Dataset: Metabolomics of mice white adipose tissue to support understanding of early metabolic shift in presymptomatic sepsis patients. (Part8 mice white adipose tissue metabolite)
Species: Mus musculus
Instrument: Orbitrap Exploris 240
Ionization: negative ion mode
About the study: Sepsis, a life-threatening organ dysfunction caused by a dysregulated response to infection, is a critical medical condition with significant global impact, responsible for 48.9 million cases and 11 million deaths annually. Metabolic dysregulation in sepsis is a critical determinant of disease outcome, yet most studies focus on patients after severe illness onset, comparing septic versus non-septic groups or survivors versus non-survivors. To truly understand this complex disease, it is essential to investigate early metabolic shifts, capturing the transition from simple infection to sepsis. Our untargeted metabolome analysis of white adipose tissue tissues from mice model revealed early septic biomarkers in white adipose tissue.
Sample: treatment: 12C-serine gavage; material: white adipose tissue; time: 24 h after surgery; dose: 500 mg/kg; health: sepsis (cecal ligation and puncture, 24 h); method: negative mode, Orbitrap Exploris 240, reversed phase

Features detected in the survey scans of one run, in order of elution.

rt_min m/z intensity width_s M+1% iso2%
0.96 267.848 3.0e4 54 - -
0.99 246.965 4.5e4 17 - -
1.00 133.907 1.2e5 9 - -
1.00 155.910 6.7e4 49 - -
1.00 303.913 6.0e4 25 - -
1.01 223.902 1.3e5 48 - -
1.01 248.904 1.0e5 35 - -
1.01 365.884 8.7e4 5 - -
1.01 564.829 8.0e4 3 - -
1.01 114.989 7.6e4 4 - -
1.01 220.909 7.4e4 25 - -
1.01 169.907 7.2e4 51 - -
1.01 205.936 6.6e4 48 - -
1.01 157.863 6.2e4 24 - -
1.01 117.936 5.2e4 6 - -
1.01 328.894 5.1e4 4 - -
1.01 421.841 4.8e4 3 - -
1.01 161.926 4.3e4 57 - -
1.01 310.857 3.7e4 4 - -
1.01 159.860 3.7e4 10 - -
1.01 275.906 3.4e4 4 - -
1.01 332.797 3.3e4 4 - -
1.01 342.825 3.2e4 17 - -
1.01 482.812 3.0e4 4 - -
1.02 450.844 1.4e5 4 12 32
1.02 178.949 1.3e5 3 - -
1.02 272.959 1.2e5 3 - -
1.02 418.895 1.1e5 3 - -
1.02 136.872 1.1e5 4 - -
1.02 134.875 9.7e4 4 - -
1.02 294.879 7.3e4 4 - -
1.02 178.865 5.9e4 4 - -
1.02 180.862 5.3e4 4 - -
1.02 138.869 5.2e4 4 - -
1.02 580.803 5.0e4 3 - -
1.02 306.908 4.0e4 4 - -
1.02 276.897 4.0e4 4 - -
1.02 302.875 3.7e4 3 - -
1.02 295.882 3.4e4 6 - -
1.02 118.966 3.1e4 3 - -
1.02 308.907 3.1e4 3 - -
1.02 182.860 3.0e4 3 - -
1.02 149.937 2.9e4 4 - -
1.02 140.868 2.9e4 3 - -
1.02 291.884 2.9e4 3 - -
1.02 318.891 2.7e4 4 - -
1.03 168.836 1.3e5 4 - -
1.03 466.817 6.8e4 4 - -
1.03 437.814 4.9e4 6 - -
1.03 296.877 3.4e4 4 - -
1.06 203.906 4.7e4 6 - -
1.06 388.874 2.7e4 4 - -
1.07 242.943 9.4e4 3 - -
1.07 100.905 3.6e4 6 - -
1.07 100.904 3.0e4 6 - -
1.08 192.929 7.6e4 4 - -
1.08 299.919 3.7e4 3 - -
1.08 194.924 3.0e4 4 - -
1.13 225.061 1.4e5 4 - -
1.14 203.087 1.3e5 5 - -
1.16 96.960 1.3e5 8 - -
1.16 145.941 6.6e4 56 - -
1.19 206.840 1.4e5 7 - -
1.19 208.837 1.3e5 7 - -
1.19 181.839 1.3e5 8 - -
1.19 167.841 9.1e4 4 - -
1.20 228.846 1.3e5 4 - -
1.20 275.824 1.1e5 4 - -
1.20 273.827 1.1e5 4 - -
1.20 230.843 1.0e5 3 - -
1.20 324.094 8.7e4 3 - -
1.20 171.879 6.8e4 12 - -
1.20 118.051 6.0e4 3 - -
1.20 159.860 5.7e4 11 - -
1.20 91.004 5.5e4 5 - -
1.20 173.876 5.3e4 10 - -
1.20 277.821 4.2e4 4 - -
1.21 226.824 7.3e4 3 - -
1.21 232.859 6.0e4 3 - -
1.21 253.827 4.1e4 3 - -
1.21 173.104 4.1e4 3 - -
1.21 258.819 2.8e4 7 - -
1.22 302.101 1.5e5 3 - -
1.22 143.865 1.2e5 3 - -
1.22 222.852 8.2e4 3 - -
1.22 191.855 6.8e4 3 - -
1.22 240.973 5.6e4 3 - -
1.22 101.024 4.4e4 5 - -
1.23 265.851 1.4e5 9 - -
1.23 301.926 1.4e5 3 - -
1.23 228.886 1.2e5 3 - -
1.23 184.879 1.2e5 4 - -
1.23 263.852 1.0e5 3 - -
1.23 329.918 9.4e4 3 - -
1.23 105.017 9.3e4 2 - -
1.23 365.894 8.6e4 2 - -
1.23 195.904 8.1e4 4 - -
1.23 230.883 8.0e4 3 - -
1.23 185.845 7.7e4 8 - -
1.23 367.891 7.2e4 3 - -
